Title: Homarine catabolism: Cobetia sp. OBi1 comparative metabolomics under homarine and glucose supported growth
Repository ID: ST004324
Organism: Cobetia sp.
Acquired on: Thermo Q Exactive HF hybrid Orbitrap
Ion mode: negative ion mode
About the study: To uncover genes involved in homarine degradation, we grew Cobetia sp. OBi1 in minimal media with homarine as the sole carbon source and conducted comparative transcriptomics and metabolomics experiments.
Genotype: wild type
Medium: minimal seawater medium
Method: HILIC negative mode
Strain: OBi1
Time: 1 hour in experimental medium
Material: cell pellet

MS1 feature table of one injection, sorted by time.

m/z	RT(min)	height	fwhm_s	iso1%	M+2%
185.083	2.80	5.3e4	17	-	-
311.902	2.80	3.6e4	41	-	-
98.035	2.80	3.5e4	24	-	-
94.040	2.80	3.3e4	5	-	-
164.082	2.80	3.1e4	7	-	-
227.155	2.82	4.1e4	21	-	-
76.987	2.83	2.6e5	8	-	-
116.024	2.83	8.3e4	17	-	-
277.060	2.83	5.7e4	33	-	-
132.928	2.83	3.5e4	6	-	-
126.038	2.85	1.1e5	30	-	-
379.027	2.85	5.7e4	28	-	-
242.086	2.85	4.8e4	22	-	-
198.954	2.85	3.6e4	43	-	-
414.876	2.85	3.1e4	38	-	-
118.926	2.87	3.2e4	14	-	-
61.004	2.88	4.4e4	19	-	-
206.046	2.88	3.8e4	31	-	-
93.045	2.88	3.0e4	7	-	-
376.082	2.90	4.8e4	13	-	-
134.994	2.90	3.1e4	26	-	-
61.017	2.92	1.4e5	8	-	-
307.957	2.94	3.4e4	23	-	-
171.067	2.95	1.0e5	4	-	-
127.896	2.95	3.2e4	12	-	-
123.901	2.97	1.4e5	82	-	-
156.943	2.97	4.0e4	20	-	-
127.039	2.97	4.0e4	39	-	-
311.902	2.97	3.3e4	14	-	-
265.157	2.99	4.1e4	56	-	-
95.984	2.99	3.0e4	11	-	-
61.002	3.00	1.7e5	5	-	-
212.016	3.00	5.4e4	29	-	-
147.066	3.02	2.0e5	27	-	-
171.067	3.02	1.8e5	3	-	-
61.116	3.02	1.2e5	7	-	-
169.052	3.02	4.1e4	21	-	-
130.040	3.04	2.9e5	3	-	-
105.045	3.04	2.6e5	4	-	-
118.040	3.04	2.4e5	4	-	-
133.051	3.04	2.4e5	5	-	-
157.051	3.04	2.3e5	5	-	-
121.051	3.04	2.2e5	4	-	-
136.051	3.04	1.8e5	4	-	-
186.078	3.04	1.6e5	6	-	-
148.051	3.04	1.6e5	5	-	-
159.067	3.04	1.5e5	3	-	-
122.035	3.04	1.3e5	5	-	-
150.066	3.04	1.3e5	5	-	-
124.051	3.04	1.2e5	7	-	-
93.008	3.04	1.2e5	4	-	-
96.056	3.04	1.1e5	4	-	-
198.078	3.04	1.1e5	5	-	-
121.040	3.04	1.1e5	5	-	-
175.062	3.04	1.1e5	5	-	-
177.077	3.04	1.0e5	5	-	-
146.071	3.04	9.8e4	14	-	-
173.083	3.04	9.7e4	14	-	-
128.053	3.04	9.5e4	19	-	-
172.062	3.04	9.0e4	7	-	-
189.078	3.04	9.0e4	12	-	-
162.067	3.04	8.8e4	14	-	-
149.046	3.04	8.8e4	5	-	-
108.056	3.04	8.7e4	4	-	-
89.013	3.04	7.4e4	8	-	-
190.073	3.04	6.1e4	11	-	-
119.060	3.04	6.0e4	29	-	-
94.996	3.04	4.0e4	129	-	-
119.024	3.04	3.4e4	19	-	-
366.035	3.04	3.4e4	7	-	-
137.940	3.04	3.4e4	35	-	-
110.043	3.04	3.3e4	7	-	-
135.987	3.05	5.0e4	23	-	-
241.217	3.05	3.8e4	34	-	-
130.057	3.10	5.3e4	17	-	-
233.924	3.12	3.9e4	18	-	-
121.051	3.14	2.4e5	3	-	-
76.987	3.14	1.5e5	11	-	-
122.035	3.16	1.3e5	7	-	-
108.019	3.17	7.4e4	15	-	-
125.899	3.17	6.4e4	27	-	-
227.151	3.17	4.5e4	33	-	-
148.062	3.17	3.7e4	5	-	-
76.003	3.19	1.0e5	10	-	-
69.008	3.19	6.9e4	17	-	-
85.040	3.19	3.1e4	12	-	-
312.172	3.22	3.4e4	16	-	-
174.078	3.26	4.6e4	6	-	-
225.089	3.26	4.3e4	9	-	-
158.046	3.26	4.1e4	10	-	-
216.089	3.26	3.8e4	10	-	-
133.051	3.27	2.8e5	4	-	-
136.051	3.27	2.7e5	11	-	-
68.013	3.27	2.7e5	5	-	-
110.035	3.27	2.5e5	11	-	-
163.062	3.27	2.4e5	4	-	-
130.040	3.27	2.4e5	11	-	-
105.045	3.27	2.3e5	11	-	-
81.045	3.27	2.2e5	13	-	-
82.029	3.27	2.2e5	13	-	-
121.051	3.27	2.2e5	9	-	-
131.035	3.27	2.1e5	3	-	-
148.051	3.27	2.1e5	11	-	-
123.055	3.27	1.9e5	13	-	-
118.040	3.27	1.9e5	11	-	-
150.066	3.27	1.8e5	4	-	-
171.067	3.27	1.8e5	13	-	-
122.035	3.27	1.8e5	4	-	-
159.067	3.27	1.8e5	4	-	-
124.051	3.27	1.7e5	8	-	-
97.040	3.27	1.7e5	13	-	-
157.051	3.27	1.6e5	11	-	-
66.009	3.27	1.6e5	15	-	-
186.078	3.27	1.5e5	3	-	-
177.077	3.27	1.4e5	4	-	-
107.024	3.27	1.3e5	11	-	-
134.071	3.27	1.2e5	13	-	-
96.056	3.27	1.2e5	11	-	-
104.024	3.27	1.1e5	7	-	-
172.062	3.27	1.1e5	4	-	-
138.066	3.27	1.1e5	11	-	-
108.056	3.27	1.0e5	12	-	-
146.072	3.27	1.0e5	10	-	-
173.083	3.27	9.0e4	3	-	-
162.078	3.27	8.2e4	5	-	-
161.082	3.27	6.7e4	20	-	-
173.046	3.27	6.4e4	7	-	-
202.073	3.27	6.0e4	8	-	-
200.094	3.27	5.3e4	8	-	-
98.035	3.27	4.2e4	16	-	-
152.046	3.27	4.1e4	12	-	-
157.086	3.27	3.9e4	11	-	-
146.035	3.27	3.9e4	9	-	-
201.078	3.27	3.8e4	9	-	-
127.039	3.27	3.5e4	13	-	-
110.024	3.27	3.5e4	57	-	-
184.062	3.27	3.4e4	13	-	-
311.902	3.29	3.2e4	13	-	-
61.017	3.31	1.8e5	10	-	-
206.046	3.34	3.0e4	11	-	-
125.899	3.36	5.8e4	22	-	-
169.069	3.39	2.0e5	20	-	-
68.024	3.39	6.9e4	8	-	-
93.020	3.39	5.5e4	20	-	-
258.081	3.39	3.3e4	7	-	-
212.018	3.41	7.4e4	28	-	-
98.966	3.41	3.7e4	30	-	-
159.011	3.41	3.4e4	12	-	-
257.239	3.41	3.3e4	41	-	-
141.074	3.43	4.6e4	20	-	-
285.271	3.43	3.0e4	11	-	-
109.941	3.43	3.0e4	31	-	-
66.009	3.44	1.4e5	30	-	-
67.029	3.44	7.7e4	40	-	-
123.055	3.46	2.3e5	12	-	-
171.067	3.46	2.2e5	10	-	-
147.067	3.46	2.2e5	5	-	-
118.040	3.46	1.9e5	11	-	-
90.009	3.46	1.5e5	5	-	-
172.062	3.46	1.3e5	9	-	-
177.078	3.46	1.2e5	16	-	-
93.008	3.46	1.2e5	5	-	-
61.115	3.46	1.1e5	16	-	-
110.975	3.46	1.0e5	16	-	-
162.078	3.46	1.0e5	5	-	-
198.078	3.46	9.7e4	18	-	-
134.071	3.46	8.8e4	19	-	-
190.073	3.46	8.1e4	21	-	-
174.078	3.46	7.8e4	9	-	-
135.067	3.46	7.1e4	10	-	-
161.082	3.46	7.0e4	13	-	-
202.073	3.46	6.8e4	10	-	-
173.046	3.46	6.3e4	29	-	-
225.089	3.46	5.9e4	13	-	-
164.082	3.46	4.5e4	5	-	-
623.299	3.46	3.8e4	47	-	-
241.072	3.46	3.6e4	12	-	-
95.060	3.46	3.3e4	9	-	-
93.045	3.46	3.1e4	14	-	-
105.045	3.48	2.9e5	11	-	-
68.013	3.48	2.8e5	7	-	-
130.040	3.48	2.8e5	5	-	-
121.051	3.48	2.6e5	10	-	-
163.062	3.48	2.6e5	11	-	-
133.051	3.48	2.6e5	10	-	-
110.035	3.48	2.5e5	10	-	-
136.051	3.48	2.3e5	12	-	-
124.051	3.48	2.3e5	10	-	-
81.045	3.48	2.2e5	16	-	-
148.051	3.48	2.2e5	11	-	-
95.024	3.48	2.2e5	18	-	-
157.051	3.48	2.1e5	7	-	-
131.035	3.48	2.1e5	10	-	-
122.035	3.48	2.1e5	5	-	-
150.066	3.48	2.0e5	14	-	-
134.035	3.48	1.8e5	14	-	-
186.078	3.48	1.8e5	10	-	-
159.067	3.48	1.5e5	11	-	-
162.067	3.48	1.5e5	4	-	-
107.024	3.48	1.5e5	5	-	-
96.056	3.48	1.3e5	8	-	-
108.056	3.48	1.2e5	5	-	-
175.062	3.48	1.2e5	11	-	-
144.056	3.48	1.1e5	7	-	-
116.024	3.48	1.1e5	10	-	-
173.083	3.48	1.0e5	7	-	-
189.077	3.48	9.8e4	9	-	-
108.019	3.48	9.8e4	7	-	-
149.046	3.48	9.7e4	10	-	-
146.071	3.48	9.6e4	14	-	-
119.060	3.48	9.1e4	11	-	-
121.040	3.48	8.6e4	15	-	-
84.019	3.48	8.3e4	12	-	-
94.029	3.48	8.1e4	18	-	-
161.046	3.48	7.0e4	9	-	-
160.051	3.48	7.0e4	11	-	-
184.062	3.48	6.5e4	8	-	-
187.062	3.48	6.4e4	8	-	-
123.067	3.48	6.0e4	23	-	-
119.024	3.48	6.0e4	19	-	-
191.093	3.48	5.8e4	8	-	-
200.094	3.48	5.8e4	20	-	-
148.062	3.48	5.7e4	29	-	-
140.046	3.48	5.6e4	12	-	-
160.062	3.48	5.4e4	13	-	-
165.077	3.48	5.2e4	13	-	-
98.035	3.48	5.2e4	15	-	-
183.067	3.48	5.2e4	12	-	-
146.035	3.48	4.6e4	23	-	-
164.046	3.48	4.4e4	15	-	-
152.046	3.48	4.3e4	13	-	-
138.030	3.48	4.2e4	10	-	-
112.039	3.48	4.1e4	33	-	-
123.019	3.48	4.0e4	7	-	-
188.057	3.48	3.6e4	7	-	-
169.051	3.48	3.6e4	10	-	-
119.035	3.48	3.4e4	11	-	-
127.050	3.48	3.2e4	8	-	-
135.055	3.49	5.6e4	9	-	-
178.027	3.49	4.2e4	16	-	-
139.050	3.49	3.9e4	20	-	-
243.100	3.49	3.8e4	11	-	-
239.105	3.49	3.1e4	11	-	-
122.024	3.53	1.2e5	29	-	-
185.083	3.53	7.1e4	10	-	-
158.072	3.53	5.0e4	18	-	-
292.192	3.53	4.8e4	52	-	-
199.073	3.53	4.2e4	6	-	-
196.062	3.53	4.1e4	7	-	-
176.082	3.53	4.1e4	15	-	-
211.073	3.53	3.8e4	7	-	-
146.054	3.53	3.6e4	16	-	-
215.083	3.53	3.3e4	13	-	-
227.147	3.54	4.7e4	34	-	-
234.932	3.54	4.5e4	42	-	-
134.972	3.54	3.4e4	41	-	-
76.987	3.56	2.2e5	12	-	-
76.003	3.56	7.3e4	13	-	-
212.133	3.56	6.6e4	31	-	-
168.066	3.58	7.5e4	9	-	-
249.098	3.58	6.9e4	17	-	-
366.035	3.59	4.0e4	28	-	-
179.056	3.59	3.9e4	90	-	-
134.046	3.61	2.7e5	21	-	-
448.059	3.61	5.2e4	42	-	-
311.902	3.61	3.7e4	31	-	-
69.008	3.63	7.4e4	18	-	-
156.943	3.63	4.1e4	24	-	-
111.055	3.64	1.8e5	36	-	-
138.066	3.64	1.6e5	8	-	-
108.019	3.64	1.1e5	7	-	-
65.997	3.64	9.5e4	8	-	-
88.011	3.64	4.4e4	27	-	-
127.050	3.64	3.8e4	11	-	-
85.040	3.64	3.4e4	15	-	-
211.062	3.66	3.0e4	11	-	-
61.115	3.68	1.2e5	7	-	-
337.089	3.68	4.4e4	23	-	-
111.019	3.69	2.3e5	5	-	-
213.012	3.69	8.6e4	23	32	-
250.095	3.69	4.2e4	30	-	-
111.008	3.69	3.0e4	5	-	-
133.051	3.71	2.1e5	9	-	-
118.040	3.71	1.8e5	20	-	-
131.035	3.71	1.7e5	9	-	-
78.966	3.71	6.6e4	162	-	-
92.032	3.71	4.0e4	10	-	-
140.009	3.73	6.2e4	21	-	-
103.998	3.73	4.1e4	83	-	-
215.082	3.73	3.6e4	7	-	-
98.966	3.73	3.0e4	12	-	-
133.040	3.76	4.8e4	14	-	-
228.089	3.76	3.3e4	12	-	-
201.078	3.76	3.1e4	8	-	-
115.039	3.79	1.4e5	44	-	-
106.980	3.79	3.6e4	19	-	-
194.076	3.81	9.0e4	31	-	-
115.020	3.83	1.6e5	8	-	-
258.921	3.83	5.6e4	44	-	-
198.954	3.83	3.7e4	12	-	-
241.218	3.83	3.3e4	15	-	-
215.082	3.83	3.0e4	4	-	-
158.045	3.84	1.7e5	40	-	-
336.899	3.84	6.7e4	30	-	-
113.031	3.84	5.1e4	12	-	-
140.985	3.86	1.0e5	87	-	-
125.899	3.86	5.6e4	19	-	-
76.987	3.88	2.5e5	6	-	-
121.051	3.88	1.8e5	14	-	-
104.024	3.88	5.7e4	7	-	-
132.012	3.88	4.6e4	36	-	-
98.035	3.88	3.4e4	7	-	-
276.932	3.88	3.2e4	29	-	-
140.046	3.88	3.2e4	15	-	-
143.045	3.89	3.8e4	47	-	-
123.008	3.89	3.5e4	16	-	-
191.093	3.89	3.3e4	7	-	-
169.069	3.89	3.0e4	7	-	-
156.996	3.91	3.1e4	24	-	-
130.040	3.94	2.7e5	4	-	-
131.035	3.94	1.7e5	6	-	-
148.051	3.94	1.5e5	14	-	-
155.045	3.94	1.5e5	43	-	-
150.066	3.94	1.5e5	18	-	-
172.062	3.94	1.2e5	5	-	-
144.056	3.94	1.1e5	5	-	-
183.067	3.94	6.5e4	5	-	-
174.078	3.94	5.5e4	15	-	-
156.056	3.94	5.5e4	7	-	-
160.051	3.94	5.3e4	7	-	-
225.089	3.94	5.1e4	15	-	-
200.094	3.94	5.1e4	7	-	-
185.154	3.94	3.6e4	14	-	-
119.024	3.94	3.3e4	13	-	-
123.019	3.94	3.2e4	15	-	-
61.115	3.96	9.5e4	15	-	-
157.086	3.98	3.6e4	31	-	-
172.007	4.00	3.1e4	20	-	-
101.023	4.01	2.8e5	46	-	-
257.079	4.06	3.5e4	14	-	-
227.146	4.08	3.4e4	9	-	-
125.899	4.10	4.8e4	16	-	-
363.000	4.11	6.7e4	35	-	-
185.003	4.11	3.5e4	12	-	-
129.018	4.13	6.0e4	32	-	-
414.876	4.13	3.9e4	35	-	-
84.019	4.15	4.6e4	14	-	-
191.029	4.15	4.3e4	48	-	-
143.070	4.15	3.7e4	49	-	-
133.051	4.18	2.1e5	8	-	-
105.045	4.18	1.9e5	9	-	-
159.067	4.18	1.2e5	9	-	-
177.078	4.18	1.1e5	9	-	-
66.009	4.18	8.8e4	15	-	-
134.071	4.18	6.7e4	7	-	-
190.073	4.18	5.0e4	9	-	-
202.073	4.18	4.9e4	8	-	-
216.089	4.18	4.5e4	4	-	-
110.043	4.18	4.5e4	8	-	-
130.040	4.20	2.1e5	5	-	-
131.035	4.20	1.5e5	8	-	-
186.078	4.20	1.2e5	7	-	-
162.067	4.20	8.0e4	10	-	-
172.062	4.20	6.5e4	8	-	-
225.089	4.20	4.1e4	8	-	-
133.059	4.20	4.0e4	8	-	-
174.078	4.20	4.0e4	8	-	-
173.046	4.20	3.9e4	9	-	-
119.024	4.20	3.7e4	7	-	-
135.055	4.20	3.5e4	10	-	-
61.017	4.21	1.9e5	7	-	-
61.115	4.21	1.3e5	9	-	-
61.027	4.21	7.6e4	58	-	-
170.027	4.21	4.3e4	11	-	-
236.953	4.21	4.2e4	23	-	-
61.009	4.21	4.0e4	33	-	-
157.007	4.21	3.7e4	7	-	-
210.059	4.23	2.8e5	21	-	-
148.112	4.23	9.4e4	28	-	-
93.019	4.23	9.1e4	6	-	-
146.097	4.23	4.2e4	21	-	-
61.004	4.23	4.1e4	11	-	-
123.019	4.23	3.5e4	16	-	-
103.014	4.23	3.2e4	49	-	-
91.980	4.23	3.0e4	10	-	-
214.080	4.25	2.6e5	29	-	-
69.008	4.25	8.8e4	10	-	-
242.052	4.25	8.0e4	23	-	-
120.031	4.25	4.6e4	6	-	-
63.961	4.25	3.4e4	9	-	-
68.024	4.26	6.4e4	10	-	-
94.962	4.26	3.8e4	34	-	-
231.045	4.26	3.8e4	41	-	-
93.019	4.31	6.9e4	7	-	-
110.024	4.31	4.0e4	18	-	-
84.008	4.33	2.7e5	529	-	-
143.107	4.33	1.3e5	190	-	-
105.045	4.33	8.4e4	4	-	-
157.011	4.33	6.6e4	22	-	-
101.034	4.33	4.3e4	11	-	-
